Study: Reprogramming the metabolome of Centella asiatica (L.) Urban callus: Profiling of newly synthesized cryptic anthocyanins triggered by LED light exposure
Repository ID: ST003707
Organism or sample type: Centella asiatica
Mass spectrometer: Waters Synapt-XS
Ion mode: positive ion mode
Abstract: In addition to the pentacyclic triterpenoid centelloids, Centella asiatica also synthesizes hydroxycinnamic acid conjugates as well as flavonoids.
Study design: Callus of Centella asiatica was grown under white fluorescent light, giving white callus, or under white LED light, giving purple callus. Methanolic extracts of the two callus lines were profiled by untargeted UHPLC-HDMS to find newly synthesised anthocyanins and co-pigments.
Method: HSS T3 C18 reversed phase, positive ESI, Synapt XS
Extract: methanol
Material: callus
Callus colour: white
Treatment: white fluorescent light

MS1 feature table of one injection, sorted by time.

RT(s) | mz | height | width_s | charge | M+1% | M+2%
527 | 261.144 | 4.5e2 | 3 | - | - | -
527 | 553.338 | 5.7e2 | 3 | - | - | -
527 | 261.148 | 3.4e2 | 3 | - | - | -
527 | 446.202 | 2.8e2 | 3 | - | - | -
528 | 537.175 | 3.4e2 | 2 | - | - | -
528 | 444.224 | 2.3e2 | 3 | - | - | -
528 | 354.311 | 2.7e2 | 3 | - | - | -
529 | 539.292 | 3.4e2 | 2 | - | - | -
529 | 564.264 | 2.4e2 | 2 | - | - | -
529 | 433.159 | 8.3e2 | 2 | - | - | -
529 | 399.230 | 2.6e2 | 3 | - | - | -
530 | 183.108 | 2.5e2 | 2 | - | - | -
530 | 247.187 | 2.3e2 | 14 | - | - | -
531 | 354.316 | 2.8e2 | 3 | - | - | -
531 | 341.598 | 2.3e2 | 3 | - | - | -
531 | 517.174 | 4.7e2 | 5 | 1 | 30 | -
531 | 319.104 | 2.4e2 | 4 | - | - | -
531 | 430.155 | 2.3e2 | 2 | - | - | -
532 | 493.172 | 6.7e2 | 9 | - | - | -
532 | 425.234 | 6.4e2 | 8 | 1 | 39 | -
533 | 238.126 | 4.1e2 | 2 | - | - | -
533 | 422.140 | 3.4e2 | 3 | 1 | 28 | -
533 | 652.218 | 2.4e2 | 4 | 1 | 47 | -
533 | 451.121 | 3.2e2 | 4 | 1 | 40 | -
533 | 210.147 | 3.2e2 | 2 | - | - | -
533 | 446.170 | 2.4e2 | 2 | - | - | -
534 | 366.310 | 4.1e2 | 3 | - | - | -
534 | 354.310 | 2.6e2 | 5 | - | - | -
534 | 181.148 | 5.6e2 | 3 | - | - | -
534 | 366.314 | 4.9e2 | 3 | - | - | -
534 | 183.127 | 3.9e2 | 3 | - | - | -
534 | 171.162 | 3.2e2 | 25 | - | - | -
534 | 247.183 | 3.1e2 | 5 | - | - | -
534 | 174.139 | 2.4e2 | 2 | - | - | -
534 | 554.163 | 2.4e2 | 18 | 1 | 42 | -
535 | 565.200 | 5.2e2 | 3 | - | - | -
535 | 354.171 | 3.8e2 | 3 | 1 | 35 | -
535 | 224.148 | 3.2e2 | 2 | - | - | -
535 | 405.207 | 3.5e2 | 3 | - | - | -
536 | 459.157 | 2.8e2 | 1 | - | - | -
536 | 336.217 | 2.4e2 | 3 | - | - | -
536 | 463.162 | 2.7e2 | 4 | 1 | 50 | -
537 | 191.007 | 3.0e2 | 2 | - | - | -
537 | 364.296 | 2.9e2 | 3 | - | - | -
537 | 247.187 | 2.4e2 | 2 | - | - | -
538 | 493.181 | 3.2e2 | 3 | - | - | -
538 | 447.215 | 2.5e2 | 1 | - | - | -
539 | 158.014 | 2.4e2 | 7 | - | - | -
539 | 224.145 | 3.9e2 | 14 | - | - | -
539 | 247.182 | 2.8e2 | 2 | - | - | -
539 | 447.209 | 2.6e2 | 2 | - | - | -
540 | 405.198 | 5.1e2 | 2 | 1 | 30 | -
540 | 247.185 | 2.8e2 | 2 | - | - | -
540 | 493.172 | 2.7e2 | 3 | - | - | -
540 | 638.199 | 2.7e2 | 3 | 1 | 45 | -
541 | 405.202 | 3.7e2 | 3 | - | - | -
541 | 158.971 | 2.7e2 | 5 | - | - | -
541 | 187.140 | 2.6e2 | 7 | - | - | -
541 | 354.310 | 2.3e2 | 3 | - | - | -
541 | 177.069 | 3.7e2 | 5 | - | - | -
542 | 243.132 | 6.3e2 | 3 | - | - | -
542 | 261.145 | 5.7e2 | 3 | 1 | 30 | -
543 | 261.142 | 6.1e2 | 3 | 1 | 28 | -
543 | 506.230 | 2.5e2 | 5 | - | - | -
543 | 181.147 | 3.4e2 | 2 | - | - | -
543 | 161.072 | 3.2e2 | 3 | - | - | -
543 | 247.187 | 2.3e2 | 3 | - | - | -
543 | 288.079 | 2.4e2 | 2 | - | - | -
543 | 420.231 | 2.3e2 | 3 | - | - | -
544 | 227.158 | 3.0e2 | 2 | - | - | -
544 | 305.087 | 2.5e2 | 3 | - | - | -
545 | 331.142 | 2.4e2 | 2 | - | - | -
545 | 554.165 | 5.3e2 | 9 | - | - | -
545 | 425.234 | 5.0e2 | 3 | - | - | -
545 | 349.158 | 2.9e2 | 2 | - | - | -
545 | 435.162 | 2.3e2 | 3 | - | - | -
545 | 1069.296 | 6.0e2 | 2 | 1 | 70 | -
545 | 288.082 | 2.9e2 | 2 | - | - | -
545 | 1070.268 | 2.8e2 | 6 | - | - | -
546 | 1069.282 | 6.1e2 | 3 | - | - | -
546 | 288.078 | 4.2e2 | 3 | - | - | -
546 | 535.480 | 6.4e2 | 4 | - | - | -
547 | 477.244 | 2.4e2 | 2 | - | - | -
547 | 200.006 | 3.6e2 | 3 | - | - | -
547 | 536.607 | 2.3e2 | 2 | - | - | -
548 | 364.210 | 2.4e2 | 2 | - | - | -
548 | 536.229 | 3.5e2 | 5 | - | - | -
548 | 364.217 | 2.6e2 | 3 | - | - | -
549 | 519.149 | 2.8e2 | 3 | - | - | -
550 | 393.182 | 5.4e2 | 3 | 1 | 24 | -
550 | 535.185 | 5.0e2 | 1 | - | - | -
550 | 279.189 | 7.8e2 | 2 | 1 | 18 | -
550 | 210.151 | 2.9e2 | 2 | - | - | -
550 | 194.132 | 2.5e2 | 2 | - | - | -
550 | 279.192 | 7.1e2 | 3 | 1 | 20 | -
550 | 181.146 | 5.5e2 | 2 | - | - | -
550 | 224.143 | 2.8e2 | 1 | - | - | -
551 | 227.157 | 4.0e2 | 3 | - | - | -
551 | 282.156 | 5.8e2 | 3 | - | - | -
551 | 404.208 | 2.3e2 | 3 | - | - | -
